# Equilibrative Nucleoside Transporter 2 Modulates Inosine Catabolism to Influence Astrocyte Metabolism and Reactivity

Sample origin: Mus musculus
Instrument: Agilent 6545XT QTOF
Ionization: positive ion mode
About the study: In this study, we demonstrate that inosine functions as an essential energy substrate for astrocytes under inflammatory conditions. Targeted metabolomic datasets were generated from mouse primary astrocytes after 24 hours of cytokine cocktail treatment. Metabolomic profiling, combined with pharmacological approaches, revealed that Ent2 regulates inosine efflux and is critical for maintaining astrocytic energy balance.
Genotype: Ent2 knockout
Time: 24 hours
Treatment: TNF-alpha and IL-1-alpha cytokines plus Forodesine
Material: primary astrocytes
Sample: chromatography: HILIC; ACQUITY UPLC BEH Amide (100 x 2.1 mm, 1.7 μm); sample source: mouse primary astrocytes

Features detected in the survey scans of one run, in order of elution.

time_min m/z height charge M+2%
2.12 83.911 1.6e3 - -
2.12 343.005 9.6e2 - -
2.12 110.045 8.2e2 - -
2.12 291.998 5.3e2 - -
2.12 188.952 5.2e2 - -
2.12 235.002 4.0e2 - -
2.12 57.070 3.7e2 - -
2.13 345.002 7.9e2 - -
2.13 288.005 6.4e2 - -
2.13 199.983 4.6e2 - -
2.13 199.970 4.5e2 - -
2.13 341.008 4.2e2 - -
2.13 126.020 3.6e2 - -
2.13 347.000 3.0e2 - -
2.13 400.349 2.8e2 - -
2.14 186.954 7.2e2 - -
2.14 128.070 5.9e2 - -
2.14 236.999 5.4e2 - -
2.14 425.362 4.9e2 - -
2.14 204.926 4.6e2 - -
2.14 202.928 4.3e2 - -
2.14 274.085 4.2e2 - -
2.14 244.153 3.7e2 - -
2.14 114.893 3.6e2 - -
2.14 313.096 3.1e2 - -
2.14 149.024 1.4e3 - -
2.14 281.190 9.1e2 - -
2.14 112.895 8.6e2 - -
2.14 125.071 7.8e2 - -
2.14 137.097 6.5e2 - -
2.14 78.985 5.9e2 - -
2.14 314.092 4.5e2 - -
2.14 93.019 4.0e2 - -
2.14 402.233 3.6e2 - -
2.14 349.957 3.4e2 - -
2.14 393.285 2.5e2 - -
2.15 637.384 1.2e3 1 -
2.15 101.060 9.7e2 - -
2.15 111.080 8.6e2 - -
2.15 96.922 8.5e2 - -
2.15 169.086 7.2e2 - -
2.15 121.101 6.8e2 - -
2.15 111.044 5.6e2 - -
2.15 226.107 4.1e2 - -
2.15 125.096 3.9e2 - -
2.15 347.961 3.7e2 - -
2.15 695.342 3.3e2 - -
2.16 136.062 1.1e3 - -
2.16 80.050 6.9e2 - -
2.16 152.070 6.4e2 - -
2.16 216.032 5.9e2 - -
2.16 427.377 5.8e2 - -
2.16 83.085 5.5e2 - -
2.16 85.065 5.1e2 - -
2.16 139.093 3.6e2 - -
2.17 109.101 7.5e2 - -
2.17 148.022 6.1e2 - -
2.17 376.258 3.1e2 - -
2.17 154.086 3.1e2 - -
2.17 151.112 3.1e2 - -
2.18 315.111 1.6e3 - -
2.18 239.186 7.6e2 - -
2.18 173.081 3.9e2 - -
2.18 158.027 3.7e2 - -
2.19 216.116 1.5e3 - -
2.19 85.028 1.3e3 - -
2.19 170.044 1.0e3 - -
2.19 93.070 9.8e2 - -
2.19 144.011 5.3e2 - -
2.19 141.091 4.9e2 - -
2.19 167.089 4.9e2 - -
2.19 179.079 4.2e2 - -
2.19 128.035 3.8e2 - -
2.19 358.206 3.3e2 - -
2.19 112.077 3.1e2 - -
2.19 107.049 1.5e3 - -
2.19 183.077 1.1e3 - -
2.19 102.056 1.1e3 - -
2.19 157.043 7.0e2 - -
2.19 127.075 6.6e2 - -
2.19 96.056 5.4e2 - -
2.19 89.042 5.3e2 - -
2.19 155.107 4.8e2 - -
2.19 57.034 4.5e2 - -
2.19 210.050 4.3e2 - -
2.19 111.055 4.1e2 - -
2.19 341.181 4.0e2 - -
2.19 253.118 3.1e2 - -
2.19 196.143 2.7e2 - -
2.20 86.990 1.3e3 - -
2.20 70.066 1.3e3 - -
2.20 79.054 1.2e3 - -
2.20 81.070 1.2e3 - -
2.20 239.046 9.3e2 - -
2.20 243.041 6.9e2 - -
2.20 90.037 6.3e2 - -
2.20 156.048 6.1e2 - -
2.20 123.117 5.7e2 - -
2.20 98.006 3.7e2 - -
2.20 106.066 3.5e2 - -
